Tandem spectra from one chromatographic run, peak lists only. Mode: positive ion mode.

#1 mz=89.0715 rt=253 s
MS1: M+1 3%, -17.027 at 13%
mass = [72.0451,89.0718]
rel = [1000,81]

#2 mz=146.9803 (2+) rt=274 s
mass = [77.7240,77.7381,77.7589,77.7698,121.4352,121.4628,121.4801,121.5027,121.5113,121.5242]
rel = [523,512,822,561,581,594,520,1000,398,547]

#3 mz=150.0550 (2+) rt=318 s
mass = [77.7241,77.7373,77.7556,94.0656,121.4337,121.4596,121.4955,121.5065,122.0605,150.0550]
rel = [240,252,231,358,196,362,200,245,203,1000]

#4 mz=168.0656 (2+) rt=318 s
mass = [77.7251,77.7323,77.7570,77.7667,121.4517,121.4782,121.4996,121.5192,150.0551,168.0658]
rel = [126,129,213,138,181,170,282,168,1000,421]

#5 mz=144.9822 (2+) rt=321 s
mass = [62.9298,77.7263,77.7382,77.7595,77.7686,121.4361,121.4594,121.4827,121.5010,121.9665]
rel = [379,280,295,505,304,309,623,317,642,1000]

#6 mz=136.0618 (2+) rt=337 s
mass = [77.7272,77.7382,77.7575,77.7712,119.0356,121.4364,121.4588,121.4806,121.5062,136.0620]
rel = [98,160,131,138,170,127,243,163,192,1000]

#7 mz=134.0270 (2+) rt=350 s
mass = [77.7242,77.7357,77.7620,77.7658,77.7711,88.0222,121.4417,121.4649,121.5039,121.5223]
rel = [250,388,302,252,312,1000,238,429,557,242]

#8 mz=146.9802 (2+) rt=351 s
mass = [77.7234,77.7288,77.7388,77.7615,121.4378,121.4565,121.4864,121.5006,121.5254,123.9649]
rel = [577,468,976,1000,700,963,505,862,549,786]

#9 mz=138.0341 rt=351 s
mass = [54.8992,61.0024,91.0261,104.9199]
rel = [151,272,1000,164]

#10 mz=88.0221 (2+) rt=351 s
mass = [58.9959,61.0114,77.7221,77.7268,77.7354,77.7409,77.7563,77.7616,77.7732,88.0222]
rel = [394,135,47,134,126,64,83,182,116,1000]

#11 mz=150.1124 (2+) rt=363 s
mass = [70.0659,77.7263,77.7388,77.7617,77.7717,121.4378,121.4624,121.5071,132.1021,150.1125]
rel = [259,267,268,287,340,311,441,413,433,1000]

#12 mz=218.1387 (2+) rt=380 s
mass = [60.0815,77.7388,77.7611,77.7698,85.0291,121.4620,121.4861,121.5062,159.0654,218.1387]
rel = [79,116,115,74,1000,135,93,126,241,617]

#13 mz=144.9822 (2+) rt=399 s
mass = [62.9299,77.7284,77.7421,77.7619,77.7729,121.4671,121.4828,121.5044,121.5258,121.9663]
rel = [638,382,352,636,524,665,433,628,367,1000]

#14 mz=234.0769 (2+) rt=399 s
mass = [77.7389,77.7652,77.7709,112.0732,121.4453,121.4616,121.4901,121.5130,144.9930,234.0768]
rel = [194,119,104,150,116,206,157,149,1000,938]

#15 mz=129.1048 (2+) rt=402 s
mass = [77.7388,77.7645,77.7732,100.0936,111.0813,121.4657,121.4871,121.5153,121.5316,129.1048]
rel = [136,154,107,121,645,223,102,123,119,1000]

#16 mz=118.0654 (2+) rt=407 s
mass = [77.7404,77.7644,95.0495,105.0450,118.0656,121.4412,121.4605,121.4907,121.5054,121.5302]
rel = [981,1000,452,626,978,603,842,612,787,549]

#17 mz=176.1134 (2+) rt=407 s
mass = [111.0814,129.1048,176.1135]
rel = [196,1000,46]

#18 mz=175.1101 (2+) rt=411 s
mass = [77.7379,77.7609,77.7673,110.0782,121.4427,121.4675,121.4929,121.5123,121.5315,128.1012]
rel = [86,115,101,167,96,169,116,169,94,1000]

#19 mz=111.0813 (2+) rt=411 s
mass = [77.7304,77.7428,77.7646,77.7741,101.0696,111.0814,121.4426,121.4667,121.4909,121.5092]
rel = [204,263,324,377,313,1000,306,569,269,604]

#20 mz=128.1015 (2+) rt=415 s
mass = [77.7390,77.7582,77.7627,77.7691,77.7789,110.0780,121.4658,121.4905,121.5098,128.1011]
rel = [420,221,434,305,243,773,598,417,538,1000]

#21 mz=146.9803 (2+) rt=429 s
mass = [77.7291,77.7361,77.7593,77.7689,121.4619,121.4876,121.4956,121.5078,121.5271,123.9645]
rel = [456,556,650,474,1000,463,450,939,496,493]

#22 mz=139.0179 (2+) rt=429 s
mass = [77.7413,77.7576,77.7634,77.7726,81.0455,121.4407,121.4642,121.4884,121.5058,121.5250]
rel = [373,433,562,413,1000,388,910,496,926,424]

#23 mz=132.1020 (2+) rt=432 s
mass = [77.7283,77.7376,77.7595,77.7717,86.0968,121.4433,121.4632,121.4806,121.5041,121.5280]
rel = [535,675,481,374,686,335,1000,352,864,521]

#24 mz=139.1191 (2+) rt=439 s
mass = [77.7270,77.7378,77.7632,77.7710,81.0455,92.1109,121.4395,121.4615,121.4836,121.5108]
rel = [284,390,446,282,275,1000,275,539,329,491]

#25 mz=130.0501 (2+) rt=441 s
mass = [77.7279,77.7406,77.7634,77.7728,84.0451,121.4425,121.4672,121.4804,121.5009,121.5116]
rel = [188,248,248,195,1000,157,208,208,120,219]

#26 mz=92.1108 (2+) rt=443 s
mass = [77.7171,77.7258,77.7309,77.7399,77.7597,77.7650,77.7710,77.7762,77.7829,92.1110]
rel = [299,292,368,911,453,469,374,338,216,1000]

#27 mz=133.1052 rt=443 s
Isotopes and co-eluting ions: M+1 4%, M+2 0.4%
mass = [77.7283,77.7417,77.7603,77.7711,87.1002,121.4631,121.4778,121.4885,121.5095,121.5296]
rel = [561,520,667,440,879,857,280,681,1000,505]

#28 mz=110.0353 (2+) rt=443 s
mass = [55.0300,77.7383,77.7613,82.0404,110.0353,121.4457,121.4704,121.4843,121.5156,128.0454]
rel = [579,280,399,352,619,281,332,313,302,1000]

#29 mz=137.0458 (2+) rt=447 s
mass = [77.7430,77.7598,77.7648,77.7766,110.0354,121.4702,121.4893,121.5118,121.5355,137.0459]
rel = [180,83,188,112,141,193,164,213,113,1000]

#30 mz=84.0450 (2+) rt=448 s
mass = [56.0503,77.7195,77.7307,77.7412,77.7463,77.7520,77.7656,77.7730,77.7868,84.0451]
rel = [548,64,158,240,79,60,205,136,71,1000]

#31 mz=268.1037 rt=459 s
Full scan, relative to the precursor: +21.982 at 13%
mass = [77.7288,77.7358,77.7591,77.7690,121.4387,121.4641,121.4985,121.5098,121.5293,136.0620]
rel = [517,453,669,573,509,1000,471,762,540,714]

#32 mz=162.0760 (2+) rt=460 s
mass = [77.7284,77.7414,77.7647,77.7750,84.0452,116.0711,121.4615,121.4872,121.5077,130.0495]
rel = [391,503,334,323,1000,619,584,448,655,373]

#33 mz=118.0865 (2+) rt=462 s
mass = [58.0659,59.0738,77.7419,77.7641,77.7734,118.0865,121.4416,121.4653,121.4890,121.5075]
rel = [326,203,64,90,86,1000,68,123,70,135]

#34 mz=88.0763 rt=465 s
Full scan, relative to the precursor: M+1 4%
mass = [70.0659,77.7181,77.7266,77.7408,77.7493,77.7603,77.7715,77.7830,88.0763]
rel = [339,16,39,58,15,67,38,15,1000]

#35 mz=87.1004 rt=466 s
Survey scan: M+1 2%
mass = [57.0537,58.0614,70.0740,87.1003]
rel = [166,266,969,1000]

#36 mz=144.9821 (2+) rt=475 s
mass = [62.9297,77.7620,77.7718,121.4381,121.4605,121.4840,121.4946,121.5128,121.5294,121.9666]
rel = [466,859,509,437,890,674,550,625,471,1000]

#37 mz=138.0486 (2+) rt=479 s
mass = [63.0182,77.7271,77.7399,77.7629,77.7724,91.0404,121.4570,121.4820,121.5015,138.0486]
rel = [612,475,517,519,471,1000,389,415,487,389]

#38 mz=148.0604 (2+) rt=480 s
mass = [77.7261,77.7417,77.7588,77.7641,77.7711,121.4380,121.4679,121.4871,121.5008,121.5120]
rel = [714,829,511,791,576,576,1000,934,542,983]

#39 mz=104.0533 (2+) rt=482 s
mass = [56.0503,60.0817,61.0115,77.7281,77.7630,77.7744,121.4635,121.4819,121.5049,121.5273]
rel = [439,150,1000,119,188,116,207,117,215,102]

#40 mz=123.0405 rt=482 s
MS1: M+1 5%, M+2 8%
mass = [53.9871,66.0741,84.9603,100.0245,118.0353]
rel = [823,759,757,863,1000]

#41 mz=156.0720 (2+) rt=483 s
mass = [60.0574,63.0182,77.7409,77.7650,91.0406,107.0658,109.0637,121.4847,138.0484,156.0719]
rel = [892,593,96,90,107,235,1000,77,647,142]

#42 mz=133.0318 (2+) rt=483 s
mass = [58.9957,61.0114,77.7286,77.7412,77.7636,77.7732,87.0269,121.4634,121.5082,133.0318]
rel = [154,720,153,176,196,145,1000,237,254,349]

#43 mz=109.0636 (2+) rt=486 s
mass = [60.0575,63.0182,77.7290,77.7398,77.7586,77.7674,77.7722,121.4575,121.4682,121.5060]
rel = [383,1000,141,248,145,125,172,192,105,293]

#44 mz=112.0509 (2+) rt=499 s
mass = [69.0455,77.7274,77.7414,77.7610,95.0246,112.0509,121.4428,121.4702,121.4869,121.5086]
rel = [95,73,110,92,298,1000,68,68,87,151]

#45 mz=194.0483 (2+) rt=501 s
mass = [77.7276,77.7377,77.7623,77.7750,100.0223,121.4639,121.4844,121.5103,146.0273,158.0271]
rel = [377,459,602,359,521,705,388,650,1000,946]

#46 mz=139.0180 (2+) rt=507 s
mass = [77.7254,77.7365,77.7622,77.7705,121.4432,121.4659,121.4879,121.5062,121.5215,121.5321]
rel = [497,602,1000,561,510,922,517,973,418,514]

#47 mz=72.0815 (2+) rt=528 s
mass = [53.0395,55.0551,56.0502,57.0582,72.0815,77.7281]
rel = [49,1000,57,365,731,42]

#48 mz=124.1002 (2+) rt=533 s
mass = [59.0683,77.0919,77.7288,77.7366,77.7617,77.7727,121.4585,121.4857,121.5066,121.5288]
rel = [220,1000,177,168,288,174,173,211,314,168]

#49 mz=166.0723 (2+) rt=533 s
mass = [77.7301,77.7382,77.7563,77.7634,77.7743,121.4637,121.4897,121.4989,121.5119,166.0724]
rel = [129,218,154,216,161,320,141,179,183,1000]

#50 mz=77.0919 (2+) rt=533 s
mass = [59.0685,60.0574,61.0652,77.0919]
rel = [1000,55,288,602]

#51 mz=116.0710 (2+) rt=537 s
mass = [70.0659,77.7390,77.7606,116.0710,121.4658,121.5097]
rel = [1000,70,64,139,71,69]

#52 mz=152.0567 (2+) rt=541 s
mass = [77.7271,77.7400,77.7596,110.0353,121.4600,121.4871,121.5085,121.5294,135.0300,152.0568]
rel = [86,150,88,101,133,122,200,91,175,1000]

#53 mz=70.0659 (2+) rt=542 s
mass = [68.0504,70.0659,77.7391,77.7584,77.7645,77.7690,77.7755]
rel = [20,1000,12,5,8,5,6]

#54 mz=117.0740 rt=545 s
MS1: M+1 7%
mass = [70.0659,71.0692,117.0744]
rel = [292,1000,169]

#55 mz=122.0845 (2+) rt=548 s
mass = [75.0763,122.0847]
rel = [1000,154]

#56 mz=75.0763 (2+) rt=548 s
mass = [73.0608,75.0763,77.7185,77.7293,77.7392,77.7439,77.7543,77.7619,77.7667,77.7749]
rel = [22,1000,5,15,24,7,7,24,7,14]

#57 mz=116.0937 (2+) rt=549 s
mass = [70.0658]
rel = [1000]

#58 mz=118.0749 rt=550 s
mass = [55.0550,70.0659,71.0691,72.0723,72.0815,101.0547,118.0752]
rel = [226,984,102,158,1000,42,132]

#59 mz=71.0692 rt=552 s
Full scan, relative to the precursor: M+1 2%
mass = [62.0207,69.0536,71.0692]
rel = [5,20,1000]

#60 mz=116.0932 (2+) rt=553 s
mass = [70.0659]
rel = [1000]

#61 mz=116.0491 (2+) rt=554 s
mass = [70.0659]
rel = [1000]

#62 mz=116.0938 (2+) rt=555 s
mass = [70.0659]
rel = [1000]

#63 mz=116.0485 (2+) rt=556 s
mass = [70.0659]
rel = [1000]

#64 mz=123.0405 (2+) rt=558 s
mass = [77.7167,77.7271,77.7374,77.7611,77.7742,95.0498,121.4677,121.4876,121.5025,121.5280]
rel = [430,684,747,1000,676,783,761,565,716,650]

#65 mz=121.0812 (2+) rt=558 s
mass = [74.0729,74.0791,75.0764,77.7270,77.7367,77.7592,77.7672,77.7722,77.7793,121.0807]
rel = [1000,330,136,301,379,366,173,376,120,168]

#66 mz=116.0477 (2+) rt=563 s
mass = [70.0659]
rel = [1000]

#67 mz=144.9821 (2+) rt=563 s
mass = [62.9298,77.7360,77.7610,77.7747,98.0783,121.4652,121.4868,121.5025,121.5294,121.9661]
rel = [444,516,801,373,1000,636,465,652,490,739]

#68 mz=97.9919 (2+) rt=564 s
mass = [56.9656,77.7296,77.7354,77.7407,77.7598,77.7735]
rel = [1000,68,48,144,129,103]

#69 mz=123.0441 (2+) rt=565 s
mass = [77.7305,77.7404,77.7517,77.7652,95.0497,105.0452,121.4667,121.4880,121.5135,123.0447]
rel = [115,257,129,238,1000,182,268,268,213,224]

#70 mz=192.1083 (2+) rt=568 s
mass = [77.7402,98.0783,101.0697,121.4672,127.0761,130.0676,145.0996,156.0744,174.0849,192.1084]
rel = [59,438,166,59,192,308,1000,173,537,64]

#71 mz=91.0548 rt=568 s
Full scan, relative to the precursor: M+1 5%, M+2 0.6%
mass = [53.9860,65.0393,68.0504,91.0548]
rel = [62,281,58,1000]

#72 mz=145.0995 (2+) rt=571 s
mass = [77.7418,77.7515,77.7640,77.7762,98.0783,121.4656,121.4862,121.5078,127.0761,145.0993]
rel = [277,163,313,158,1000,439,348,460,302,338]

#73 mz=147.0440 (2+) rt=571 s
mass = [77.7395,77.7624,77.7749,91.0548,119.0493,121.4420,121.4606,121.4707,121.5042,121.5286]
rel = [869,843,478,723,1000,394,804,301,804,491]

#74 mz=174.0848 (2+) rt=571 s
mass = [77.7381,77.7605,77.7730,101.0698,121.4643,121.4834,121.5084,127.0763,130.0678,156.0748]
rel = [183,173,153,470,228,141,245,365,1000,270]

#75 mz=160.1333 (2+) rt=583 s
mass = [77.7277,77.7433,77.7667,77.7738,101.0602,121.4482,121.4668,121.4889,121.5136,160.1333]
rel = [120,189,174,184,161,136,311,234,293,1000]

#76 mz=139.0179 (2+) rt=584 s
mass = [77.7175,77.7296,77.7414,77.7626,77.7719,121.4433,121.4667,121.4902,121.5086,121.5267]
rel = [268,526,667,886,446,524,981,487,1000,329]

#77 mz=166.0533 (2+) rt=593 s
mass = [56.0503,74.0245,77.7272,77.7640,102.0552,121.4419,121.4597,121.4898,121.5024,121.5268]
rel = [331,1000,262,261,223,231,340,244,325,185]

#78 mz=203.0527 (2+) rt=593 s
mass = [58.0660,70.0659,77.7410,77.7631,84.0814,112.1124,121.4605,121.4900,129.1387,203.0525]
rel = [68,64,74,85,372,638,63,57,1000,363]

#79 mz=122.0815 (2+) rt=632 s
mass = [77.7306,77.7395,77.7449,77.7538,77.7606,77.7660,77.7722,77.7776,104.0711,122.0813]
rel = [1000,903,526,382,425,996,456,481,651,521]

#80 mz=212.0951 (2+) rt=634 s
mass = [58.0660,72.0815,77.7430,77.7643,88.0764,90.0920,121.4632,121.5048,123.0112,212.0950]
rel = [44,38,14,18,35,41,22,18,37,1000]

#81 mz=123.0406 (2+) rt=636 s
mass = [77.7284,77.7399,77.7612,77.7760,100.0247,121.4477,121.4604,121.4711,121.5125,121.5298]
rel = [391,816,513,629,391,406,346,640,1000,493]

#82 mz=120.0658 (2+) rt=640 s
mass = [56.0503,74.0608,77.7182,77.7287,77.7392,77.7585,77.7634,77.7711,77.7766,102.0552]
rel = [846,1000,171,282,437,153,539,202,294,307]

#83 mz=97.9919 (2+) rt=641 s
mass = [56.9656,77.7288,77.7391,77.7632,77.7767]
rel = [1000,59,97,119,54]

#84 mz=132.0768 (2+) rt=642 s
mass = [77.7311,77.7382,77.7615,77.7711,90.0555,121.4634,121.4889,121.4970,121.5086,132.0765]
rel = [334,354,527,378,1000,680,365,289,655,552]

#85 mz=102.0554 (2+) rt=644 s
mass = [56.0503,77.7314,77.7437,77.7660,77.7755,84.0449,102.0554]
rel = [1000,49,56,71,46,42,79]

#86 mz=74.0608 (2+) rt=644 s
mass = [56.0503,57.0343,74.0608,77.7302,77.7418,77.7670,77.7753]
rel = [1000,469,728,59,86,54,67]

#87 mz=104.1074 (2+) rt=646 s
mass = [58.0659,60.0816,77.7450,77.7650,77.7780,104.1074,121.4446,121.4660,121.4875,121.5148]
rel = [59,368,66,101,54,1000,57,108,73,124]

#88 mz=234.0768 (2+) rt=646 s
mass = [77.7395,77.7658,77.7747,112.0734,121.4458,121.4682,121.4906,121.5086,144.9930,234.0774]
rel = [218,201,205,151,148,322,189,313,926,1000]

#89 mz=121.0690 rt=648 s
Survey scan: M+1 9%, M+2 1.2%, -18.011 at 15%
mass = [56.0502,57.0535,74.0607,75.0641,103.0588]
rel = [466,744,433,1000,277]

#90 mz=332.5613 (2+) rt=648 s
mass = [77.7391,77.7645,97.0286,121.4701,121.5090,123.0554,136.0618,210.8388,348.0673,428.0368]
rel = [117,97,102,108,152,1000,698,90,82,193]

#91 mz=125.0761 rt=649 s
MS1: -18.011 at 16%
mass = [60.0574,78.0681]
rel = [796,1000]

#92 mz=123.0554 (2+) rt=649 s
mass = [77.7400,77.7634,80.0501,96.0449,121.4457,121.4708,121.4850,121.5056,121.5169,123.0555]
rel = [172,214,375,112,117,170,127,93,137,1000]

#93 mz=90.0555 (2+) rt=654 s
mass = [72.0814,77.6957,77.7200,77.7316,77.7427,77.7542,77.7632,77.7684,77.7725,77.7772]
rel = [413,195,332,571,1000,381,641,375,245,612]

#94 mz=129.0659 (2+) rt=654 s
mass = [77.7286,77.7390,77.7635,83.0611,84.0812,112.1124,121.4612,121.4727,121.5101,129.0660]
rel = [189,209,280,1000,155,237,223,164,343,165]

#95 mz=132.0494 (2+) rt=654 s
mass = [77.7427,77.7663,87.0558,90.0555,114.0663,121.4669,121.4872,121.5130]
rel = [54,48,73,1000,41,68,43,72]

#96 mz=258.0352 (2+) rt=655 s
mass = [60.0816,71.0737,86.0971,98.9847,104.1075,125.0000,184.0732]
rel = [68,52,166,104,1000,184,87]

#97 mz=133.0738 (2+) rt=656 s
mass = [77.7278,77.7420,77.7632,77.7741,90.0557,91.0587,121.4428,121.4598,121.4883,121.5113]
rel = [159,218,316,206,626,1000,177,176,236,286]

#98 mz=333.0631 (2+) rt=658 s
mass = [77.7407,77.7635,77.7743,121.4604,121.4862,121.5060,123.0555,124.0592,136.0618,210.8529]
rel = [322,337,254,218,262,265,1000,363,733,275]

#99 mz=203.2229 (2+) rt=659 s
mass = [58.0660,84.0815,112.1124,121.4650,121.4896,121.5089,129.1388,203.2233]
rel = [60,340,675,66,44,61,1000,185]

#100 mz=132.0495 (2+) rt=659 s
mass = [77.7286,77.7385,77.7688,87.0559,90.0556,121.4440,121.4628,121.5066]
rel = [49,51,53,58,1000,51,77,66]

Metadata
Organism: Homo sapiens
Instrument: Thermo Q Exactive HF hybrid Orbitrap
Preparation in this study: Lipid extraction (Vorkas method), dried and resolubilized in isopropanol:acetonitrile:water; UPLC-MS/MS on CSH-C18 column, Q Exactive HF, polarity switching, data-dependent Top 10; LipidBlast search.
Run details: material: cultured PDAC cells; treatment: vehicle (PBS); chromatography: HILIC; WatersTM CSH-C18 (2.1 x100 mm, 1.7 μm)
Data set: Targeting Pancreatic Cancer Metabolic Dependencies through Glutamine Antagonism (Lipidomics-human)
Accession: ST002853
